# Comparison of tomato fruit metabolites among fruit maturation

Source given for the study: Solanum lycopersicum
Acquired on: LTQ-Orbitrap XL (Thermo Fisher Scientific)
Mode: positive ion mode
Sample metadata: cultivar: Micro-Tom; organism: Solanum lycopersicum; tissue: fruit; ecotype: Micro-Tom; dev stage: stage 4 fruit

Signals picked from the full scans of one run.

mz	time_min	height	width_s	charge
772.448	18.42	7.4e5	9	1
662.262	18.53	3.7e5	12	2
644.320	18.55	1.4e7	10	2
814.458	18.55	1.1e7	10	1
1270.606	18.55	3.4e6	8	1
295.102	18.55	2.6e6	13	1
652.405	18.55	2.3e6	10	1
457.155	18.55	2.1e6	13	1
325.113	18.55	1.2e6	10	1
1271.109	18.55	9.3e5	7	1
976.511	18.55	5.7e5	10	1
635.807	18.55	4.1e5	10	2
163.060	18.55	4.1e5	30	1
725.346	18.57	5.9e5	12	2
554.780	18.57	5.9e5	10	2
1003.403	18.65	3.7e5	10	1
102.091	18.68	7.7e5	18	-
713.347	18.68	7.4e5	10	2
632.320	18.79	1.0e7	11	2
790.458	18.79	6.3e6	11	1
628.406	18.79	1.5e6	11	1
1246.607	18.79	1.1e6	11	1
772.448	18.79	4.7e5	11	1
1247.109	18.79	4.5e5	8	2
623.807	18.79	4.4e5	11	2
542.780	18.81	5.5e5	11	2
476.213	18.89	1.1e6	11	1
517.134	18.96	9.9e5	12	1
499.123	18.96	5.9e5	12	1
435.128	19.15	8.3e5	13	1
918.505	19.15	5.6e5	11	1
102.091	19.22	8.2e5	24	-
568.239	19.37	2.2e6	11	1
343.102	19.37	8.1e5	12	1
325.092	19.40	5.0e5	12	1
487.123	19.43	4.1e5	14	1
595.166	19.46	4.8e6	10	1
102.091	19.46	8.0e5	12	-
287.055	19.46	4.0e5	14	1
725.346	19.60	7.4e5	11	2
976.511	19.60	4.9e5	12	1
457.155	19.67	7.0e5	12	1
644.320	19.69	3.9e6	11	2
814.458	19.69	3.5e6	11	1
295.102	19.69	9.5e5	12	1
652.405	19.69	7.1e5	11	1
1270.607	19.69	6.3e5	9	1
325.113	19.69	3.9e5	12	1
102.091	19.75	7.8e5	32	-
499.123	19.78	1.4e6	11	1
517.134	19.78	5.3e5	11	1
643.312	19.91	7.0e5	13	2
812.443	19.91	5.9e5	13	1
663.192	19.94	4.1e5	11	1
841.350	19.96	4.2e6	11	1
679.297	19.96	5.3e5	11	1
653.325	20.05	4.4e5	11	2
145.050	20.09	4.2e5	49	-
668.331	20.22	5.3e5	11	2
725.346	20.27	7.0e6	10	2
976.511	20.27	4.9e6	10	1
1432.660	20.27	1.2e6	10	1
643.312	20.35	6.7e6	13	2
812.443	20.35	6.5e6	11	1
1268.591	20.35	2.2e6	10	1
650.390	20.35	1.2e6	11	1
652.318	20.35	9.1e5	11	2
1269.093	20.35	5.6e5	8	1
830.453	20.38	6.7e5	11	1
659.325	20.48	3.8e6	10	2
1300.618	20.48	6.6e5	10	1
734.352	20.51	1.6e6	8	2
994.522	20.54	7.6e5	9	1
653.325	20.59	1.2e7	6	2
832.469	20.59	9.8e6	7	1
670.416	20.59	2.2e6	7	1
563.786	20.59	7.2e5	7	2
1288.617	20.61	3.0e6	7	1
1289.119	20.61	1.4e6	6	2
141.179	20.61	1.2e6	4	1
102.091	20.61	9.2e5	68	-
141.290	20.61	8.2e5	8	1
1279.612	20.63	3.2e6	8	2
163.060	20.63	1.1e6	24	-
853.410	20.63	6.9e5	8	3
141.179	20.68	3.4e6	6	1
141.290	20.68	2.5e6	10	1
847.741	20.68	1.4e6	18	1
1274.618	20.68	6.0e5	14	1
848.410	20.68	5.8e5	17	-
141.346	20.68	4.8e5	15	-
488.759	20.68	4.7e5	22	2
1270.606	20.70	4.8e7	15	1
1271.107	20.70	2.2e7	17	2
295.102	20.70	6.7e6	24	1
141.179	20.70	3.2e6	15	-
325.113	20.70	2.8e6	24	-
141.235	20.70	1.5e6	17	-
976.511	20.70	1.2e6	20	1
848.076	20.70	1.0e6	17	1
141.402	20.70	6.6e5	14	-
145.050	20.70	6.1e5	39	-
619.208	20.70	5.7e5	24	1
569.786	20.70	4.8e5	20	2
652.405	20.72	7.3e6	22	1
457.155	20.72	4.5e6	25	1
635.807	20.72	1.1e6	22	2
1108.554	20.72	8.0e5	21	1
814.458	20.75	3.7e7	22	1
554.780	20.75	1.2e6	22	2
847.407	20.75	1.0e6	17	-
259.081	20.75	3.8e5	22	-
1050.548	20.77	7.7e5	14	1
662.765	20.77	6.0e5	27	-
487.166	20.77	5.3e5	35	1
326.116	20.77	4.4e5	24	1
576.389	20.82	5.0e5	11	-
916.490	20.82	4.9e5	13	1
644.320	20.84	2.0e7	25	2
662.262	20.86	4.9e5	27	-
442.180	20.86	4.4e5	27	3
127.039	20.86	4.2e5	248	-
436.856	20.86	3.8e5	28	3
657.789	20.89	4.1e5	29	-
949.261	20.96	4.0e5	10	1
902.384	20.98	1.0e6	10	2
517.134	21.00	4.1e6	11	1
499.123	21.00	1.7e6	11	1
534.291	21.00	1.3e6	20	2
651.310	21.13	4.8e5	14	2
828.438	21.16	6.1e5	13	1
629.315	21.19	4.5e5	10	2
102.091	21.21	7.6e5	12	-
653.325	21.21	4.5e5	12	2
841.350	21.24	8.4e5	11	1
102.056	21.34	4.5e5	6	-
102.056	21.43	1.9e6	5	-
102.168	21.43	9.5e5	5	-
163.060	21.47	8.0e5	6	-
102.168	21.51	1.5e6	12	-
102.091	21.51	8.7e5	14	-
918.505	21.53	4.6e7	15	1
594.400	21.53	1.5e7	12	1
432.347	21.53	4.0e6	12	1
468.270	21.53	2.9e6	14	2
325.113	21.53	2.7e6	12	1
756.453	21.53	2.2e6	12	1
145.050	21.53	6.3e5	44	-
102.279	21.53	4.8e5	15	-
570.283	21.53	3.8e5	10	2
666.385	21.55	4.9e5	10	1
683.182	21.55	3.7e5	10	1
102.056	21.57	3.2e6	9	-
102.056	21.61	3.1e6	12	-
457.207	21.69	3.8e5	13	1
102.056	21.76	7.2e5	7	-
610.395	21.78	3.0e6	11	1
542.288	21.78	1.9e6	10	2
295.102	21.78	8.0e5	11	1
457.155	21.78	6.2e5	11	1
448.342	21.78	6.0e5	11	1
273.076	21.83	8.4e5	12	1
889.240	21.83	5.6e5	9	1
435.128	21.86	5.4e5	12	1
102.091	22.03	8.3e5	34	-
888.495	22.09	4.2e5	13	1
521.129	22.36	1.2e6	12	1
679.297	22.36	5.0e5	12	1
435.128	22.48	1.3e6	12	1
102.091	22.48	8.4e5	26	-
652.405	22.59	2.7e6	11	1
563.294	22.59	1.5e6	11	2
1108.554	22.59	8.7e5	11	1
490.353	22.59	4.5e5	11	1
666.385	22.61	2.5e6	10	1
570.283	22.61	1.3e6	10	2
295.102	22.61	1.1e6	12	1
457.155	22.61	7.8e5	12	1
1122.533	22.61	6.5e5	10	1
325.113	22.61	5.3e5	12	1
504.332	22.61	4.4e5	10	1
900.495	22.66	1.7e6	12	1
102.091	22.77	8.7e5	29	-
551.139	22.77	3.9e5	13	1
951.479	22.87	1.6e6	10	1
578.405	22.93	9.1e5	11	1
526.293	22.93	5.9e5	11	2
679.297	23.07	4.5e6	11	1
102.091	23.07	6.2e5	12	-
636.411	23.24	1.6e6	11	1
555.296	23.24	1.2e6	11	2
295.102	23.24	4.3e5	19	1
457.155	23.24	3.8e5	15	1
937.500	23.28	8.3e5	11	1
1046.553	23.34	4.4e5	14	1
102.091	23.40	8.4e5	29	-
466.265	23.44	9.5e5	14	1
314.139	23.63	4.7e5	15	1
1050.547	24.05	7.4e5	11	1
594.400	24.05	4.3e5	13	1
102.091	24.21	7.9e5	27	-
891.495	24.21	5.5e5	12	1
906.506	24.41	1.1e6	13	1
690.344	24.41	1.1e6	11	2
1362.654	24.41	6.6e5	13	1
415.320	24.41	6.1e5	13	1
295.102	24.41	5.9e5	30	1
871.469	24.41	4.6e5	20	1
457.155	24.41	4.2e5	17	1
102.091	24.55	7.9e5	8	-
893.510	24.61	4.7e5	10	1
873.485	24.68	4.7e5	24	-
289.071	24.74	5.0e5	15	1
576.389	24.87	3.8e5	12	1
810.415	24.90	5.3e5	464	2
102.091	24.94	7.4e5	23	-
827.261	24.94	4.2e5	12	1
1063.532	25.07	1.7e6	13	1
1098.569	25.07	1.0e6	13	1
739.426	25.07	5.0e5	13	1
650.390	25.18	4.1e5	18	1
118.395	25.34	6.3e5	5	-
118.506	25.36	5.4e5	7	-
102.091	25.39	9.0e5	20	-
1100.584	25.41	5.5e6	23	1
1101.086	25.41	2.8e6	18	2
118.506	25.41	1.6e6	4	1
741.442	25.44	5.8e6	18	1
579.389	25.44	3.4e6	15	1
1074.061	25.44	3.3e6	13	2
118.395	25.44	2.8e6	8	1
903.496	25.44	1.4e6	15	1
902.511	25.44	8.6e5	13	-
325.113	25.44	6.7e5	35	1
1065.547	25.46	4.0e7	13	1
118.395	25.46	2.6e6	13	1
1066.049	25.46	2.3e6	11	1
118.617	25.46	5.1e5	13	-
118.506	25.48	1.5e6	9	1
1082.575	25.48	7.5e5	15	1
118.395	25.50	2.4e6	7	-
578.405	25.63	2.1e6	13	1
1034.553	25.63	1.5e6	12	1
526.293	25.63	1.3e6	12	2
295.102	25.63	4.5e5	12	1
900.495	25.74	3.9e5	10	1
902.511	25.83	2.2e6	11	1
102.091	25.83	7.4e5	18	-
903.495	26.24	2.0e6	12	1
696.192	26.50	3.2e6	13	1
499.123	26.53	1.3e6	13	1
679.166	26.53	1.2e6	13	1
517.134	26.53	1.1e6	13	1
102.091	26.72	7.7e5	8	-
1181.595	26.92	5.1e5	10	1
807.345	27.12	6.7e5	12	1
645.292	27.12	3.9e5	12	1
592.421	27.25	5.1e5	11	1
1048.569	27.28	5.2e5	11	1
533.301	27.28	4.6e5	11	2
102.091	27.45	7.5e5	14	-
102.091	27.81	7.4e5	25	-
273.076	28.18	1.6e7	16	1
102.091	28.26	5.5e5	8	-
102.091	28.68	5.7e5	12	-
303.086	28.88	3.9e5	16	1
102.091	29.47	5.5e5	10	-
102.091	29.60	7.5e5	14	-
244.191	29.60	5.2e5	14	1
102.091	29.73	6.5e5	16	-
102.091	30.16	7.1e5	24	-
102.091	30.42	6.7e5	12	-
102.091	30.76	7.3e5	22	-
102.091	30.95	7.2e5	28	-
249.206	31.05	5.1e5	30	1
102.091	31.61	8.2e5	7	-
121.471	31.61	6.6e5	7	-
121.499	31.61	6.3e5	7	-
121.443	31.61	5.5e5	7	-
121.527	31.61	4.5e5	7	-
1093.237	31.65	1.1e7	13	2
1092.986	31.65	8.0e6	13	2
1092.736	31.65	3.3e6	13	-
376.038	31.65	2.0e6	4369	1
810.415	31.65	7.5e5	2645	-
380.032	31.68	6.4e5	4288	-
102.091	31.91	7.6e5	23	-
810.916	31.91	6.2e5	2835	-
1107.492	31.93	9.1e5	14	2
1107.242	31.93	7.3e5	14	2
102.091	32.39	6.6e5	30	-
102.091	32.83	6.3e5	40	-
228.196	33.01	7.7e5	37	1
102.091	33.11	6.2e5	8	-
102.091	33.27	6.1e5	12	-
577.373	33.27	3.8e5	13	1
102.091	33.76	6.2e5	33	-
102.091	33.89	6.0e5	10	-
102.091	34.12	6.0e5	18	-
102.091	34.49	6.2e5	45	-
253.086	34.90	2.3e6	18	1
102.091	35.05	5.3e5	9	-
102.091	35.54	5.5e5	14	-
102.091	35.73	5.3e5	26	-
102.091	36.30	6.4e5	26	-
102.091	36.40	5.5e5	8	-
102.091	36.46	6.0e5	30	-
102.091	37.42	4.9e5	8	-
102.091	37.55	5.3e5	20	-
102.091	38.21	5.6e5	12	-
102.091	38.54	4.7e5	16	-
102.091	38.78	4.2e5	18	-
102.091	39.31	5.3e5	42	-
102.091	39.79	4.9e5	29	-
654.333	40.25	8.2e5	16	1
102.091	40.61	5.3e5	24	-
288.253	40.75	5.5e5	19	1
102.091	40.84	4.9e5	15	-
318.300	40.91	6.8e5	17	1
415.211	41.03	4.0e5	17	1
102.091	41.23	5.3e5	29	-
102.091	41.71	4.6e5	12	-
102.091	42.63	4.4e5	12	-
102.091	42.80	4.1e5	10	-
102.091	43.10	4.8e5	22	-
102.091	43.89	4.1e5	32	-
236.184	44.48	5.6e5	3218	-
102.091	44.52	4.5e5	35	-
102.091	45.24	4.1e5	26	-
102.091	45.97	4.4e5	51	-
235.180	46.26	3.6e6	2572	-
102.091	46.36	3.8e5	16	-
607.265	46.66	4.0e5	1944	-
102.091	46.99	4.1e5	10	-
102.091	47.15	4.1e5	12	-
316.285	47.91	5.7e5	24	1
102.091	47.98	3.9e5	28	-
228.232	52.18	4.8e5	21	1
556.442	53.37	4.1e5	31	1
254.248	54.39	8.3e5	21	1
344.316	54.91	4.7e5	25	1
702.536	56.33	5.4e5	35	1
658.510	56.45	7.7e5	40	1
614.484	56.69	1.0e6	40	1
570.457	56.94	1.2e6	39	1
280.263	56.94	5.7e5	22	1
526.431	57.02	1.3e6	39	1
482.405	57.16	1.2e6	41	1
438.379	57.44	1.0e6	39	1
394.353	57.59	4.9e5	40	1
377.326	57.59	4.0e5	42	1
256.263	59.63	6.6e5	22	1
716.552	59.66	4.1e5	47	1
352.321	59.84	4.8e5	33	1
672.525	59.88	5.9e5	48	1
628.499	60.20	8.0e5	48	1
584.473	60.35	1.1e6	44	1
540.447	60.44	1.1e6	47	1
496.421	60.73	1.0e6	52	1
452.394	61.12	8.3e5	50	1
408.368	61.30	4.5e5	51	1
282.279	61.50	5.6e6	23	1
235.180	64.33	2.9e6	750	-
637.305	66.65	2.0e6	19	1
654.332	66.65	1.1e6	17	1
386.275	67.73	4.4e5	26	2
359.316	67.76	4.9e5	22	1
557.443	67.76	4.2e5	20	2
341.305	67.76	4.2e5	22	1
338.342	74.35	1.6e6	24	1
139.988	97.90	3.0e6	4	1
111.020	97.90	2.9e6	4	-
184.986	97.90	2.3e6	6	1
141.959	97.90	7.6e5	4	-
140.996	97.90	6.8e5	6	1
143.959	97.90	3.7e5	6	-
167.013	97.92	5.1e5	7	-
163.991	97.92	4.1e5	8	-
111.020	97.94	1.1e6	7	-
154.990	97.97	6.4e5	18	-
113.964	97.97	6.0e5	11	-
110.020	97.97	3.9e5	15	-
182.985	97.99	1.6e6	13	-
132.004	97.99	5.8e5	12	-
141.959	98.01	1.2e6	13	-
182.985	98.15	1.5e6	57	-
158.003	98.18	1.0e6	10	-
132.004	98.18	5.8e5	24	1
113.964	98.27	5.7e5	9	-
158.003	98.36	1.1e6	38	-
154.990	98.41	5.1e5	65	-
113.964	98.47	5.7e5	7	-
113.964	98.56	5.8e5	26	-
141.959	98.59	1.2e6	49	-
201.008	98.64	1.0e6	40	-
158.003	98.91	8.6e5	23	-
102.091	98.94	3.8e5	49	-
141.959	99.02	1.1e6	11	-
201.008	99.02	1.0e6	30	-
102.091	99.08	4.7e5	9	-
141.959	99.11	1.1e6	20	-
102.091	99.32	5.4e5	18	-
141.959	99.35	9.6e5	12	-
201.008	99.38	9.7e5	14	-
102.091	99.44	5.9e5	16	-
182.985	99.47	9.6e5	14	-
141.959	99.85	8.3e5	11	-
